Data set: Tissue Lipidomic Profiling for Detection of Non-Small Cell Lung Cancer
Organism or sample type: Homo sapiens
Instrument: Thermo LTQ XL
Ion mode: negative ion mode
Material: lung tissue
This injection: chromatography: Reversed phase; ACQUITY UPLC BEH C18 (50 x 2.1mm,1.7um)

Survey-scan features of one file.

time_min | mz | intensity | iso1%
0.22 | 115.9191 | 8.8e4 | -
0.26 | 212.9098 | 1.2e5 | -
0.26 | 144.9220 | 7.0e4 | -
0.28 | 116.0238 | 1.0e5 | -
0.38 | 136.0137 | 1.1e5 | -
0.38 | 376.0855 | 3.5e4 | -
0.40 | 293.1753 | 3.8e5 | -
0.40 | 158.9740 | 2.9e5 | -
0.40 | 116.9269 | 1.1e5 | -
0.40 | 265.1474 | 1.0e5 | -
0.44 | 308.0982 | 4.9e5 | -
0.44 | 275.0534 | 3.4e5 | -
0.44 | 206.1022 | 3.3e5 | -
0.46 | 189.0392 | 5.3e5 | -
0.46 | 539.1373 | 5.1e5 | -
0.46 | 187.1076 | 5.0e5 | -
0.46 | 332.9212 | 4.4e5 | -
0.46 | 264.0096 | 4.1e5 | -
0.46 | 380.0821 | 3.9e5 | -
0.46 | 174.0871 | 3.9e5 | -
0.46 | 239.9238 | 3.9e5 | -
0.46 | 323.8855 | 3.8e5 | -
0.46 | 372.8193 | 3.7e5 | -
0.46 | 307.9116 | 3.7e5 | -
0.46 | 226.9772 | 3.2e5 | -
0.46 | 387.1138 | 3.0e5 | -
0.46 | 154.8792 | 3.0e5 | -
0.46 | 214.0474 | 2.7e5 | -
0.50 | 125.0092 | 5.6e5 | -
0.50 | 304.8320 | 5.6e5 | -
0.50 | 266.8034 | 5.6e5 | -
0.50 | 110.8974 | 5.4e5 | -
0.50 | 292.8060 | 5.3e5 | -
0.50 | 298.8868 | 5.2e5 | -
0.50 | 238.0245 | 5.2e5 | -
0.50 | 200.0893 | 5.1e5 | -
0.50 | 246.8732 | 4.9e5 | -
0.50 | 320.8059 | 4.7e5 | -
0.50 | 236.8443 | 4.6e5 | -
0.50 | 387.7891 | 4.4e5 | -
0.50 | 252.9449 | 4.3e5 | -
0.50 | 234.8470 | 4.1e5 | -
0.50 | 240.9932 | 4.0e5 | -
0.50 | 288.7689 | 3.9e5 | -
0.50 | 163.9897 | 3.8e5 | -
0.50 | 219.9774 | 3.4e5 | -
0.50 | 317.9402 | 3.4e5 | -
0.50 | 141.0882 | 3.3e5 | -
0.50 | 318.8088 | 3.3e5 | -
0.50 | 160.9141 | 3.2e5 | -
0.50 | 201.1234 | 3.1e5 | -
0.50 | 117.0072 | 3.0e5 | -
0.50 | 189.9875 | 2.9e5 | -
0.50 | 272.9988 | 2.9e5 | -
0.50 | 239.0765 | 2.8e5 | -
0.50 | 249.9529 | 2.7e5 | -
0.50 | 162.9111 | 2.6e5 | -
0.50 | 196.0216 | 2.3e5 | -
0.50 | 399.8156 | 2.2e5 | -
0.50 | 263.0012 | 2.1e5 | -
0.50 | 154.0108 | 2.1e5 | -
0.52 | 227.9825 | 5.3e5 | -
0.52 | 246.9497 | 5.1e5 | -
0.52 | 369.1549 | 5.0e5 | -
0.52 | 164.9528 | 5.0e5 | -
0.52 | 473.1647 | 4.6e5 | -
0.52 | 293.9733 | 4.4e5 | -
0.52 | 283.9446 | 4.4e5 | -
0.52 | 338.8662 | 4.3e5 | -
0.52 | 173.0079 | 4.2e5 | -
0.52 | 137.0229 | 4.2e5 | -
0.52 | 244.0254 | 4.2e5 | -
0.52 | 431.1396 | 4.1e5 | -
0.52 | 191.9668 | 4.0e5 | -
0.52 | 359.8742 | 3.9e5 | -
0.52 | 266.0252 | 3.9e5 | -
0.52 | 372.8640 | 3.9e5 | -
0.52 | 314.8608 | 3.8e5 | -
0.52 | 272.9286 | 3.8e5 | -
0.52 | 253.9985 | 3.7e5 | -
0.52 | 218.9932 | 3.5e5 | -
0.52 | 308.9156 | 3.2e5 | -
0.52 | 304.0017 | 3.0e5 | -
0.52 | 302.7455 | 2.9e5 | -
0.52 | 207.9677 | 2.5e5 | -
0.52 | 356.1207 | 2.5e5 | -
0.52 | 340.9161 | 2.4e5 | -
0.52 | 227.1391 | 2.4e5 | -
0.52 | 174.1064 | 2.4e5 | -
0.52 | 284.9544 | 2.4e5 | -
0.52 | 212.8383 | 2.3e5 | -
0.54 | 116.0701 | 5.3e5 | -
0.54 | 206.0005 | 5.2e5 | -
0.54 | 299.9183 | 5.2e5 | -
0.54 | 209.0655 | 5.1e5 | -
0.54 | 240.9280 | 5.0e5 | -
0.54 | 356.8899 | 4.9e5 | -
0.54 | 212.0198 | 4.8e5 | -
0.54 | 301.9156 | 4.7e5 | -
0.54 | 330.9974 | 4.6e5 | -
